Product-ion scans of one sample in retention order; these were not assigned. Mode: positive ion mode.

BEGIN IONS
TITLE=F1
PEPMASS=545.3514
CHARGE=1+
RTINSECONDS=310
322.1036 66
344.1277 70
365.9386 58
485.2352 59
489.2651 105
527.4348 134
528.3651 62
536.3051 999
536.9437 330
545.3542 200
END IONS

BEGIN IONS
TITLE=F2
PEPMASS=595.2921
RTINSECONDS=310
425.1136 120
481.1768 999
539.2299 278
595.2855 24
END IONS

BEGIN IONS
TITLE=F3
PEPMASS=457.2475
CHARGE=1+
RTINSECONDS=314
156.1070 643
325.2471 295
369.3215 231
383.1922 160
397.0857 473
399.2804 289
413.3132 316
421.3530 211
439.2266 999
440.2558 327
END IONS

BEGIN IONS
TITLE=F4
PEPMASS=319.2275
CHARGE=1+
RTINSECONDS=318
135.1262 47
231.2331 36
233.1628 203
259.2052 51
261.1958 308
263.0680 999
273.2003 135
283.2750 65
291.2193 117
301.2128 957
END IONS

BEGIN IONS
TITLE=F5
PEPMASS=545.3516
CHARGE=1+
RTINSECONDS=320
245.1362 351
393.1676 252
419.1979 489
485.1982 351
487.1688 410
489.2564 770
526.3519 274
527.3498 999
528.4214 236
536.2229 694
END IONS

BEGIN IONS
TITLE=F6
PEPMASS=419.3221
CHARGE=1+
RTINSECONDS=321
133.0846 46
162.1112 226
163.1174 439
190.0841 68
191.0903 900
192.0964 999
208.1168 32
209.1230 633
372.3107 39
373.3167 79
END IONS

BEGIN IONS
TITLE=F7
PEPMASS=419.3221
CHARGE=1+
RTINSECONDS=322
162.0790 27
163.1099 52
191.1002 122
192.1057 115
208.1516 85
209.1267 999
372.3386 60
373.3170 97
400.3394 161
401.3109 331
END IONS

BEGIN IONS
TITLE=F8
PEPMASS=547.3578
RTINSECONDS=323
417.1542 105
487.2364 391
488.4068 108
489.3521 106
498.8181 147
511.3709 128
529.3191 999
530.3573 752
538.4911 145
541.0922 380
END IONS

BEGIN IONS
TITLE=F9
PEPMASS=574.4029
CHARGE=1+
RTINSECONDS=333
487.3446 123
497.3345 272
514.5783 140
516.3954 139
528.4708 118
539.4216 383
542.3989 299
555.4896 205
556.4133 883
557.3867 999
END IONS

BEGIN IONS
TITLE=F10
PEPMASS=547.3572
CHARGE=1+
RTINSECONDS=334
459.3079 69
475.1401 98
487.3099 525
488.3484 200
489.3336 79
503.3340 118
529.3142 999
530.3907 567
538.1738 904
538.8981 298
END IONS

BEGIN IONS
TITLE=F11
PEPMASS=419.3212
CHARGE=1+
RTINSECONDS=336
133.0845 45
162.1111 232
163.1174 447
190.0840 69
191.0903 906
192.0963 999
208.1168 42
209.1229 641
372.3104 40
373.3167 75
END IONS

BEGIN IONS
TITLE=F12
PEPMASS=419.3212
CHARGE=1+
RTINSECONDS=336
162.1265 23
163.1393 53
191.1115 136
192.1081 130
208.1192 113
209.1279 999
372.3530 66
373.3514 101
400.3599 187
401.3318 277
END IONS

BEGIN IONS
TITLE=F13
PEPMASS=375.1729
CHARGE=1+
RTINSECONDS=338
263.0478 474
319.1105 999
375.1738 605
END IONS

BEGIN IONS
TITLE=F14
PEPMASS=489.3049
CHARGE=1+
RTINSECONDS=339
197.0797 33
265.2736 34
319.1103 66
320.1124 189
321.1167 159
375.1716 102
376.1766 610
377.1794 999
432.2389 37
433.2428 186
END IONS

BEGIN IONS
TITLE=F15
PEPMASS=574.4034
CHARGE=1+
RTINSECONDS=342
416.3927 27
497.4169 27
524.9709 39
539.3570 30
542.4018 26
556.4200 999
557.4567 525
END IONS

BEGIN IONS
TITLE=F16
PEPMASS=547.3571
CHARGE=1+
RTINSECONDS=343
475.0750 88
487.2563 57
529.3431 95
530.3593 85
538.2048 999
538.8672 250
END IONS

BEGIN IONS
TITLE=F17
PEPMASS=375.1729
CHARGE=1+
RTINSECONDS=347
263.0478 456
319.1105 999
375.1737 598
END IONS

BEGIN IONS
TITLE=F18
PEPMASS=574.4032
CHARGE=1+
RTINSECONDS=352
451.4229 114
452.4268 174
487.4239 236
488.3806 85
497.2963 186
539.3931 126
542.4912 161
555.4130 110
556.4384 999
557.4367 721
END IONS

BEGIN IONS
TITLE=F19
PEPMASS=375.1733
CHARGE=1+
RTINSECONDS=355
263.0480 466
319.1108 999
375.1741 598
END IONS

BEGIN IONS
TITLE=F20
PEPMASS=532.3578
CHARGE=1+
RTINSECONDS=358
403.1783 24
431.2028 215
487.2466 986
488.1112 27
514.3520 25
515.3318 999
END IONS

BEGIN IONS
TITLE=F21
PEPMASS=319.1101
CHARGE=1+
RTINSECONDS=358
263.0323 999
301.2185 100
END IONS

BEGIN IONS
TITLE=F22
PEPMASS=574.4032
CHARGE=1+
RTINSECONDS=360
472.7217 183
481.0597 999
482.0409 278
497.5263 423
515.2953 366
538.1729 129
539.4160 252
542.5218 164
556.2963 552
557.3113 826
END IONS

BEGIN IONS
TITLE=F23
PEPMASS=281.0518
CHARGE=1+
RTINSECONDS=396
207.2538 77
221.2759 132
223.1805 70
225.2171 73
235.2418 138
239.2406 86
245.2379 165
253.3123 110
263.2452 999
264.2482 101
END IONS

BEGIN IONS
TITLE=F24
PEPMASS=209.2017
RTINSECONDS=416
100.1334 114
121.1101 137
139.1559 233
149.0840 349
152.1714 169
153.0904 157
167.1494 397
182.1696 431
191.0795 999
192.0909 117
END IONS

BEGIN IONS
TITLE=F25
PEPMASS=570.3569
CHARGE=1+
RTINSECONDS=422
184.0642 862
371.2625 39
510.3169 71
511.3471 27
552.4073 999
553.4387 346
END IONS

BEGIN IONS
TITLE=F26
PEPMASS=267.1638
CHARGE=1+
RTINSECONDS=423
123.0865 34
169.1794 62
183.1211 43
207.0472 27
208.9931 30
211.1358 29
225.0628 43
231.1486 22
249.2434 130
267.1672 999
END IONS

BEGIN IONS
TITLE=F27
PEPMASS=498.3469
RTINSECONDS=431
184.0601 729
185.0648 363
186.0787 235
478.5064 43
480.4156 999
481.4244 49
END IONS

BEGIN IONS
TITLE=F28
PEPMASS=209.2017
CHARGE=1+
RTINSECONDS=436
113.1055 62
124.1635 64
137.1639 23
139.0845 194
149.1329 323
151.1920 90
167.1755 186
173.1715 51
191.2011 999
192.2129 162
END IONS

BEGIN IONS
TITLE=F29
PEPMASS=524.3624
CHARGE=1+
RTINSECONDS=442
184.0611 999
185.0297 311
186.0153 161
504.3971 40
505.3680 364
506.3578 870
END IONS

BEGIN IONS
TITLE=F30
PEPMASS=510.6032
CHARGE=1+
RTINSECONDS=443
133.0845 51
134.0909 41
162.1113 95
163.1174 506
164.1236 322
191.0904 417
192.0964 999
193.1024 372
209.1232 30
210.1294 764
END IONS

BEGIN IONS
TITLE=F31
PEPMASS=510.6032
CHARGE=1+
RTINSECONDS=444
163.0960 137
191.0751 176
192.0670 378
193.0811 123
209.1154 51
210.1014 999
211.0634 59
490.8422 46
492.5768 658
493.3454 77
END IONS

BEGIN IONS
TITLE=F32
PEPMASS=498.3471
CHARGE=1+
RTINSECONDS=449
104.0893 90
105.1097 39
184.0431 292
185.0513 120
186.0981 61
478.3831 50
479.3621 553
480.3355 999
END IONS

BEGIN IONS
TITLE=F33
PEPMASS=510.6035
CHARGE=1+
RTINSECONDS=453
133.0846 52
134.0908 47
162.1113 96
163.1175 507
164.1236 322
184.0742 104
191.0904 408
192.0965 999
193.1025 351
210.1294 740
END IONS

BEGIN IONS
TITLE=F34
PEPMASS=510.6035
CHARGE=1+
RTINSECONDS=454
163.0964 112
184.0295 80
191.0846 151
192.0835 342
193.0905 135
210.1025 999
211.0724 68
412.3038 125
492.5332 639
493.3128 61
END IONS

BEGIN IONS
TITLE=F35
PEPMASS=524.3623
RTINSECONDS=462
184.0471 254
185.0250 87
186.0390 49
463.2104 44
469.0757 325
504.3346 40
505.3678 457
506.3515 999
END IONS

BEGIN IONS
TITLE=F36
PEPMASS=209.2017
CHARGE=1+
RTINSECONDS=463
135.1586 64
139.0935 116
149.0505 167
151.0972 78
152.1652 126
167.1584 174
182.1668 320
191.1112 742
192.1863 198
209.2032 999
END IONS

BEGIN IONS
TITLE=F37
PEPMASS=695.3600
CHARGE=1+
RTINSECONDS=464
591.4785 35
628.4252 35
635.4210 76
637.5265 52
638.4286 34
656.8144 59
657.4776 65
677.5038 73
686.7604 999
687.4326 197
END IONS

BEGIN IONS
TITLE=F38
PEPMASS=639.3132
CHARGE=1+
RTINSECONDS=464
337.0256 31
338.0285 33
393.0881 51
394.0915 87
395.0931 68
526.1853 152
527.1879 306
582.2486 259
583.2510 999
639.3147 155
END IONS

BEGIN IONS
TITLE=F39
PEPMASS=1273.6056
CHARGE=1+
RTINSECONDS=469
334.8206 51
361.8856 49
393.0864 157
469.1107 78
525.1789 261
547.6865 51
581.2445 999
637.3057 247
978.0787 50
1145.4861 49
END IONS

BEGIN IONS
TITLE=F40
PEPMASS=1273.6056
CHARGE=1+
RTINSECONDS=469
525.1854 118
581.2366 364
637.3101 999
637.9540 33
END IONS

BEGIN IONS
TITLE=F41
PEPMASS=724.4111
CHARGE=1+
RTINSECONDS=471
637.3795 447
638.2782 265
664.4907 214
675.6483 598
688.8187 182
690.4136 999
692.4958 420
705.6019 189
706.6311 303
707.5681 199
END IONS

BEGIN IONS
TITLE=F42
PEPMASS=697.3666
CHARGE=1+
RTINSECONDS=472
625.9890 78
637.3698 999
638.3946 98
641.0942 31
659.3003 385
660.3955 73
688.2911 127
688.9351 100
END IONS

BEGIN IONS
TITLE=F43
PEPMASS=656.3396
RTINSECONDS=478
147.1169 701
243.1260 346
342.6732 409
398.8099 345
522.9100 437
525.1606 601
583.2518 999
600.2587 712
629.5436 402
639.3160 664
END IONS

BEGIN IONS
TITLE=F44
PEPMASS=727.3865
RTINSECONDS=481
369.1829 107
557.2037 32
613.2708 305
669.3340 999
670.3446 33
727.3866 395
END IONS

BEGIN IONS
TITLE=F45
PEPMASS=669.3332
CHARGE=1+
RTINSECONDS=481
181.0269 219
245.0950 84
283.1107 132
313.1215 337
369.1844 999
370.1874 46
557.2087 527
613.2719 798
614.2778 56
669.3354 313
END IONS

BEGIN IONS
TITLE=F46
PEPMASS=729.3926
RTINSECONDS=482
369.1842 107
370.1877 66
558.2097 40
613.2713 136
614.2752 470
615.2780 202
669.3308 151
670.3373 999
671.3406 553
729.3947 160
END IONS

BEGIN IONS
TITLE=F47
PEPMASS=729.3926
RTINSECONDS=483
669.4644 193
670.4047 999
671.3439 255
END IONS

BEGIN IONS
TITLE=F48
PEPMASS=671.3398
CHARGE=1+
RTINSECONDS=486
181.0268 221
313.1212 235
369.1843 640
370.1873 831
371.1899 227
558.2122 542
559.2145 247
614.2751 999
615.2775 567
671.3398 306
END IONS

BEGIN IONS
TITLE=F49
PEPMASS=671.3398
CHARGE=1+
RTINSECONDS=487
369.2181 40
370.1879 51
558.2255 48
559.2181 21
613.5673 190
614.3324 999
615.1682 396
END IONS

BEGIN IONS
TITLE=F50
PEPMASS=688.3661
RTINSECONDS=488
135.0724 42
177.7834 44
184.0740 999
199.0399 44
246.7706 42
287.9370 47
388.8109 44
391.0903 40
469.7773 45
505.3505 115
END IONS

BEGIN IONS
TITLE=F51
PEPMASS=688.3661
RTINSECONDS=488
184.0861 54
629.3528 88
630.4343 23
645.5672 41
653.5302 33
670.4550 96
671.4272 999
END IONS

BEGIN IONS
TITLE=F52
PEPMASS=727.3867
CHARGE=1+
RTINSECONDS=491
143.0833 44
244.8103 52
296.0940 42
369.1833 260
493.0923 50
502.4781 45
557.2021 157
594.1573 46
613.2707 803
669.3350 999
END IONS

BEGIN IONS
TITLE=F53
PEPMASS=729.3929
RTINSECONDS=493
669.3875 149
670.3932 999
671.3741 371
END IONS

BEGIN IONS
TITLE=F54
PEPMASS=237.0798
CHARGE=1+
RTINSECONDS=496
103.9995 153
125.1320 69
137.1437 60
149.0921 66
177.1418 149
179.1435 222
191.1599 102
195.1222 59
201.1001 54
219.2408 999
END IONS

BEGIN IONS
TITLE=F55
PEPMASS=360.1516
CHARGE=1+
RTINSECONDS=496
283.1076 67
286.9525 61
300.2905 60
301.2386 71
303.1879 63
311.0681 119
325.2097 93
328.2609 57
342.3087 288
343.1746 999
END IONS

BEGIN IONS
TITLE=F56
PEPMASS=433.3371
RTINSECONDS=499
133.0799 137
166.0798 127
205.1148 138
206.1126 126
223.1538 999
373.3176 137
400.3404 205
401.3391 618
414.4296 150
415.4778 601
END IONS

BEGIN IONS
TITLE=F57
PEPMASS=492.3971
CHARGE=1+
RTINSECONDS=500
94.8833 343
95.0863 363
97.0645 365
99.0441 595
114.9021 354
142.1828 341
176.0681 359
209.0692 999
239.1611 520
392.2713 358
END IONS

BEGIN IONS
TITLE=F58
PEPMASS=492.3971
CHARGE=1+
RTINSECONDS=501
431.4768 234
432.3051 229
433.3770 495
447.3528 434
449.2698 199
457.2908 249
473.5011 547
474.3894 921
475.3517 999
483.7184 305
END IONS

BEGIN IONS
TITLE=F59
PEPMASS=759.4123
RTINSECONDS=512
184.0730 28
241.0636 65
245.0946 105
283.2643 222
284.2679 79
301.1568 42
371.2011 61
401.2105 999
645.3016 22
701.3601 343
END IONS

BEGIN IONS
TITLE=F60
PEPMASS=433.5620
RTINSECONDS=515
133.1096 999
415.4857 298
416.2962 25
END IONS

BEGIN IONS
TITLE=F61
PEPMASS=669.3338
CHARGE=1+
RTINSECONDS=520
181.0269 181
245.0950 75
283.1106 123
313.1215 320
369.1844 999
383.2000 34
501.1467 43
557.2087 562
613.2719 945
669.3352 405
END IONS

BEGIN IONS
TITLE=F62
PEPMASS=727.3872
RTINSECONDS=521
597.3578 88
642.4388 66
667.3986 283
668.4875 135
669.4216 999
671.1308 88
681.4673 84
697.3538 66
709.3885 257
710.6155 79
END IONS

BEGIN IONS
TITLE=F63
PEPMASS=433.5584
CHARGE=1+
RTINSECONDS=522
114.0665 43
133.0835 999
END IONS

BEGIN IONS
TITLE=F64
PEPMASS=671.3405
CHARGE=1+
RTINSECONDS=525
181.0268 215
313.1213 230
314.1248 212
369.1843 612
370.1874 863
558.2123 539
559.2147 220
614.2751 999
615.2777 440
671.3405 243
END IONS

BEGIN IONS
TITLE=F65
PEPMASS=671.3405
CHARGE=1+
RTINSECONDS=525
369.1931 45
370.1911 53
558.2383 51
613.7004 249
614.3824 999
615.2136 354
END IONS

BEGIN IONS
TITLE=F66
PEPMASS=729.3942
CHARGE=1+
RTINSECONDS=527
613.3175 36
614.2881 35
644.3198 46
655.5256 34
669.3206 369
670.4797 382
671.3817 999
673.2204 52
693.6262 37
711.6700 60
END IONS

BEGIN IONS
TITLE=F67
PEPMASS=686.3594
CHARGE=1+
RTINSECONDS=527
103.9250 516
120.9394 513
133.0874 592
184.0747 999
209.0300 528
362.8351 594
433.9933 696
572.2457 643
606.9899 562
610.7159 653
END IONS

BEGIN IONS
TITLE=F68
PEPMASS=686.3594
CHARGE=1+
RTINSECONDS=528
431.2354 128
459.3283 81
477.3839 113
536.3763 92
609.4724 165
623.2245 92
626.1517 107
627.6736 99
668.2856 424
669.5793 999
END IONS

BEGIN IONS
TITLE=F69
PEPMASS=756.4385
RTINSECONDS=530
538.3262 202
669.3548 999
671.5168 286
696.5476 173
697.5281 178
713.5451 228
737.5547 159
738.6387 275
739.5209 170
747.4709 164
END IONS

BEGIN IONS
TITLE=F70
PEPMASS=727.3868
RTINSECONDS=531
471.1967 215
497.3598 240
667.4869 643
668.5710 240
669.4573 999
681.5583 161
691.4255 139
702.1064 152
708.6406 202
709.7736 217
END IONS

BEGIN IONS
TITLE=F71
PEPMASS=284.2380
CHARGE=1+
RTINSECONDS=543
200.1737 74
224.2183 999
224.9834 70
252.1797 156
266.2619 381
267.2386 227
END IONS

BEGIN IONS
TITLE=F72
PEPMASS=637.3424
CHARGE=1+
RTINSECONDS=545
165.0318 139
241.0637 72
297.1264 120
353.1892 999
393.0884 87
525.1653 133
525.2302 209
581.2194 250
581.2908 802
637.3456 997
END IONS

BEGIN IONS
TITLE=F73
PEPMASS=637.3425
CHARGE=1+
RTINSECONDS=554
165.0318 151
241.0636 71
297.1263 125
353.1891 999
393.0883 151
525.1723 263
525.2357 155
581.2270 539
581.2980 611
637.3470 932
END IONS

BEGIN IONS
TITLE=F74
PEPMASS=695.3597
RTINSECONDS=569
172.1355 30
184.0739 999
185.0775 106
352.3424 28
414.2794 69
457.1963 42
466.3861 30
527.4639 27
570.4341 29
689.1917 27
END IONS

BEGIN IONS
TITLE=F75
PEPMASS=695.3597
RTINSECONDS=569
184.1064 999
365.2657 131
413.4381 392
414.3269 414
607.4168 114
621.5236 170
635.4880 444
637.4154 336
677.5140 490
678.5582 131
END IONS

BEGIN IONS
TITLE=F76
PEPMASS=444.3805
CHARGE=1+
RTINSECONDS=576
257.2975 74
324.3740 73
342.2971 762
370.2023 90
381.2736 93
384.1280 122
385.1950 86
409.3008 173
426.2801 425
427.2845 999
END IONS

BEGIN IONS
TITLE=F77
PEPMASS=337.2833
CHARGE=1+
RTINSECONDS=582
262.2588 999
301.1624 27
319.2375 101
END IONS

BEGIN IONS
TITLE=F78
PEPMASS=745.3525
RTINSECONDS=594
184.0708 30
615.4478 22
685.4527 42
687.3505 999
699.7772 35
727.5928 280
728.6369 177
END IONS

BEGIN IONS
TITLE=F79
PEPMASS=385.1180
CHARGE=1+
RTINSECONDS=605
146.0930 333
149.0455 117
163.0612 999
181.0718 182
237.0805 46
281.0523 248
297.0467 50
299.0627 157
328.2039 73
329.2083 52
END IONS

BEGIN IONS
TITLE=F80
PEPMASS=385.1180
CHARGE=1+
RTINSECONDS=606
163.0623 999
181.0106 77
237.1639 38
255.0931 43
281.0921 52
311.2440 23
325.3001 38
328.2449 89
329.3243 126
367.3865 101
END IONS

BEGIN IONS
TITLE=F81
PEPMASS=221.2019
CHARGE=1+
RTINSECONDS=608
81.1057 151
109.1103 93
161.1634 192
165.1708 87
175.2029 147
177.2273 173
179.1699 143
193.1908 169
203.2585 999
204.1852 226
END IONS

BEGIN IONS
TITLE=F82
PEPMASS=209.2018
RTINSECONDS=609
149.1770 265
151.1799 80
152.1414 127
153.1965 70
163.2043 126
167.1165 171
173.1758 451
181.2234 118
191.1384 999
192.1766 254
END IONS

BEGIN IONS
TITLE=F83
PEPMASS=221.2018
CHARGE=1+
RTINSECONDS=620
133.1036 24
161.1676 28
163.1944 58
164.9695 25
175.2255 50
179.1454 56
193.1707 25
203.1995 201
204.1447 14
221.2017 999
END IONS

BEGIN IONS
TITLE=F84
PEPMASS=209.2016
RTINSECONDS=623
124.1270 64
135.1739 52
139.1817 133
149.1490 160
151.0700 66
153.1089 77
163.1379 71
167.1316 198
191.0996 669
209.1993 999
END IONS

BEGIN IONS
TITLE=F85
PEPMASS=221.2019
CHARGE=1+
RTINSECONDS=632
125.1464 58
137.1558 146
147.1085 64
161.1171 195
165.0153 58
175.2241 140
179.1256 153
193.1772 146
203.2381 999
204.1535 83
END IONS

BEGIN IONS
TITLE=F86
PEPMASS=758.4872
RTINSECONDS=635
120.9665 340
184.0748 69
219.1750 59
254.2491 92
374.2086 661
385.2754 359
407.2575 568
505.2345 999
699.9221 98
758.4780 75
END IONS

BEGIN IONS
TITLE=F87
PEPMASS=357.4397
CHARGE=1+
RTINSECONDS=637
225.0549 539
257.1692 161
269.2169 280
283.0840 193
295.2273 241
296.8102 242
299.1223 174
301.2171 165
309.3167 166
339.2849 999
END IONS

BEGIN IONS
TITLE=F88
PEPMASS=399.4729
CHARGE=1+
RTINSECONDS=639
115.0986 153
199.1192 108
255.1406 91
299.1668 999
311.2020 169
339.2817 163
341.3966 91
353.3372 123
381.2975 379
382.1437 77
END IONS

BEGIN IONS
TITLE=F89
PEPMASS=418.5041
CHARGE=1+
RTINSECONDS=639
98.9754 49
117.0771 33
357.4421 59
376.4573 999
377.4608 236
END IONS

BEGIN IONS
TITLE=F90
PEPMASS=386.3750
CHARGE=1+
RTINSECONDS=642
105.0213 147
120.0944 167
131.1311 199
132.1394 165
255.1917 172
331.2393 208
351.2719 197
368.2109 709
369.1874 999
369.8723 148
END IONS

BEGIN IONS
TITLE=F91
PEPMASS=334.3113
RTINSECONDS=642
95.0857 72
109.1015 75
123.1172 71
135.1175 36
137.1331 49
151.1487 33
212.2014 30
299.2745 92
317.2849 650
334.3092 999
END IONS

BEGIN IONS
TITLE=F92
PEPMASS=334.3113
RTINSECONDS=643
212.1725 56
224.1963 77
238.1926 87
250.2058 56
252.2232 84
264.2351 83
278.2452 95
299.2806 255
317.2755 999
334.3064 523
END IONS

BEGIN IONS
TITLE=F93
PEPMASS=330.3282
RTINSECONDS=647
311.3606 102
312.3297 787
313.3176 999
313.9713 33
END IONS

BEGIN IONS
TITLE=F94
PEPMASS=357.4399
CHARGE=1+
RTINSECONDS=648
181.0836 8
183.0645 7
197.0775 7
209.0794 16
225.0537 5
269.1366 7
283.1184 6
357.4402 999
END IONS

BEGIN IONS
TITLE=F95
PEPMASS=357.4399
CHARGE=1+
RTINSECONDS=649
169.0776 134
209.0536 184
265.2202 161
269.1594 333
283.0568 237
297.1603 190
311.3351 162
321.2956 152
339.1597 999
340.1905 248
END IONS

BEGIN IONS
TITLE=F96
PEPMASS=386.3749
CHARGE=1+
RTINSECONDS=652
255.0364 210
256.1929 77
326.3046 363
327.1792 999
328.2291 109
341.1674 79
345.2551 112
351.2924 134
368.2599 437
369.1899 855
END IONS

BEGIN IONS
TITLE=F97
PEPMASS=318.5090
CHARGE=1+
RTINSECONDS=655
317.7581 186
318.6075 999
END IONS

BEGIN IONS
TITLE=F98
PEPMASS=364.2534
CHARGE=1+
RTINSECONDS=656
95.0861 825
99.0444 780
101.0596 595
115.0758 719
121.1005 631
123.0805 880
201.0816 638
234.8341 601
235.0851 587
346.2072 999
END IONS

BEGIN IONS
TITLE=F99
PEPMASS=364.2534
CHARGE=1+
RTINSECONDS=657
113.0956 90
277.2562 107
301.2649 94
306.2570 92
307.1606 93
321.0261 101
323.2848 999
329.1766 261
346.2858 541
347.2364 572
END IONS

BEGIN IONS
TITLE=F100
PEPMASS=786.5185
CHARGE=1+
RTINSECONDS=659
311.3200 323
468.3101 238
701.5205 450
726.6139 549
727.6548 355
728.7236 724
742.4736 244
750.5302 254
768.6682 688
769.6501 999
END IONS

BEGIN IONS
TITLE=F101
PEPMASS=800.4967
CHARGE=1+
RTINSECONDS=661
481.4808 317
482.3699 454
503.3380 999
715.4434 738
740.6046 834
741.4649 323
742.5753 523
744.5591 799
756.4827 263
782.5514 831
END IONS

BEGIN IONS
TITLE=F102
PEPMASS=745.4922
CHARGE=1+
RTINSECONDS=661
163.1121 70
184.0739 349
185.0776 25
219.1750 999
220.1777 51
329.2418 31
633.2838 36
END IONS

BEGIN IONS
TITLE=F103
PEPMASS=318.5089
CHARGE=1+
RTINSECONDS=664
96.1314 514
99.0897 322
150.1806 319
154.8558 325
157.1926 445
177.1836 384
230.0362 999
243.1204 320
247.1833 316
299.9258 606
END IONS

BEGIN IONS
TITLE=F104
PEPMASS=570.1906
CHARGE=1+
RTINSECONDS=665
371.1118 102
372.1118 42
373.0793 229
509.3259 20
510.3205 27
521.0542 999
551.1100 25
552.3696 65
553.4479 210
END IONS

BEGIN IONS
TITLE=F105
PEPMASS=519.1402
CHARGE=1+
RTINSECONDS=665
107.0489 637
149.0450 798
179.1070 507
181.0835 273
234.0519 469
281.0520 999
299.0628 804
344.9753 379
415.0422 307
504.1807 398
END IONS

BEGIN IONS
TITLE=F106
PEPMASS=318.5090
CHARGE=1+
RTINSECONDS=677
95.1217 999
99.1113 443
111.1461 857
157.1128 342
169.0701 167
223.2432 208
244.1246 171
289.6833 155
300.2029 204
301.1958 588
END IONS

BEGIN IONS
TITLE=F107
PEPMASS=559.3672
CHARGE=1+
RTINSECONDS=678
195.0972 37
253.1439 39
279.2346 31
319.2622 38
417.1705 34
447.1514 81
461.3665 48
503.2152 999
541.4677 102
559.3666 52
END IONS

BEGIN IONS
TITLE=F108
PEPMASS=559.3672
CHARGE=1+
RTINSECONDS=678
371.1251 59
485.2313 48
499.1125 141
501.2712 97
503.2146 999
522.9180 71
523.5570 110
540.5552 126
541.4092 784
542.3531 227
END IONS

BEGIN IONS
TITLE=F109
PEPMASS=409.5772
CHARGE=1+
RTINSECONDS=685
108.1243 57
109.0821 999
297.2394 22
348.9192 78
351.1642 23
373.2870 24
376.7601 345
391.3950 237
392.2173 32
END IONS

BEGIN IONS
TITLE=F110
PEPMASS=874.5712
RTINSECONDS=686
468.2494 322
524.3691 557
770.5854 360
789.2489 464
800.5187 999
801.5110 461
814.4626 566
816.2397 425
856.5662 631
857.6030 635
END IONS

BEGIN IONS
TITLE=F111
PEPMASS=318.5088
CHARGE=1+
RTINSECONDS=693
97.0583 171
99.0696 266
111.1288 241
157.1119 662
169.1331 176
242.9791 256
260.1593 155
283.2024 203
299.6874 147
301.2498 999
END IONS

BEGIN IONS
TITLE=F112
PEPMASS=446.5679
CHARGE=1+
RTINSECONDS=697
104.0927 81
105.1080 47
128.1171 120
147.1161 999
END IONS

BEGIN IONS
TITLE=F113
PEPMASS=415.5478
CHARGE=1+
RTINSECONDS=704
115.0337 999
END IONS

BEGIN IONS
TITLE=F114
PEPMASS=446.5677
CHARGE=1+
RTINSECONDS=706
104.1395 103
105.1449 44
128.1707 130
146.1773 27
147.0873 999
386.1367 27
411.3135 49
428.3369 103
429.2367 221
430.2380 44
END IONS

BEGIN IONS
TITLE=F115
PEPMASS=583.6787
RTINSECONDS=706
97.9125 243
123.0403 375
136.1465 240
159.8872 250
187.8626 257
234.2709 246
302.2238 882
303.2270 999
433.8396 246
556.2519 256
END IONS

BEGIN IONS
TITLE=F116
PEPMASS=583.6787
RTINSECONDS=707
219.1119 697
453.2706 338
523.3203 764
524.4822 315
525.3929 574
539.0829 356
547.2455 388
551.2906 582
565.2921 999
566.3732 752
END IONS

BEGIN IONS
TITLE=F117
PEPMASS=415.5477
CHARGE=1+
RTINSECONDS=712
115.0221 999
END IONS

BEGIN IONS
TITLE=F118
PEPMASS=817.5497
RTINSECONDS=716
219.1947 69
576.2739 589
632.3022 999
688.3390 261
END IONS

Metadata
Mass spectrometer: LTQ Velos ETD
Method: lipidomics LC-MS/MS positive mode
Run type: pooled QC
Title: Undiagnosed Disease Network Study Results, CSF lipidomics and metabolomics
